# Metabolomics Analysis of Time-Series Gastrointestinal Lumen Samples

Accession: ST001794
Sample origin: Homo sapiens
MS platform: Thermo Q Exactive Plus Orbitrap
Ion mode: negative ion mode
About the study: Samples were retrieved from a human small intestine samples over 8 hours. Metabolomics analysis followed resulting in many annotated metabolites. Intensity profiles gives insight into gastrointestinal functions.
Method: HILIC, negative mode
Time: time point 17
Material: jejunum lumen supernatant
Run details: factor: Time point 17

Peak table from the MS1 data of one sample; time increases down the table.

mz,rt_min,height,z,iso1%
65.013,6.67,1.5e5,-,-
75.007,6.67,8.1e4,-,-
462.176,6.68,1.5e5,1,27
556.312,6.68,7.7e4,1,36
100.932,6.70,3.5e5,-,-
116.927,6.70,5.2e5,-,-
129.018,6.70,1.1e5,-,-
166.016,6.70,8.6e4,-,-
140.009,6.70,1.9e5,-,-
140.984,6.70,1.0e5,-,-
61.987,6.71,3.0e5,-,-
146.981,6.71,1.5e5,-,-
387.071,6.71,1.6e5,1,22
144.922,6.72,1.1e5,-,-
87.007,6.72,8.3e4,-,-
116.927,6.73,5.4e5,-,-
363.164,6.73,2.1e5,2,43
210.930,6.73,2.0e5,-,-
208.933,6.73,4.6e5,-,-
411.075,6.73,3.8e5,-,-
115.919,6.73,1.9e5,-,-
172.956,6.73,1.4e5,-,-
286.911,6.73,7.5e4,-,-
112.984,6.73,5.7e5,1,3
157.010,6.73,2.1e5,1,6
139.025,6.73,1.7e5,-,-
102.955,6.73,1.2e5,-,-
183.034,6.73,8.4e4,1,13
65.013,6.75,1.2e5,-,-
115.019,6.75,1.1e5,-,-
482.297,6.75,2.3e5,1,23
61.987,6.76,3.2e5,-,-
75.007,6.76,8.7e4,-,-
494.311,6.76,2.5e5,1,34
300.192,6.76,2.0e5,1,16
528.281,6.76,1.9e5,1,32
87.007,6.76,8.6e4,-,-
263.139,6.78,4.1e5,1,14
183.015,6.78,1.9e5,1,6
129.018,6.79,9.8e4,-,-
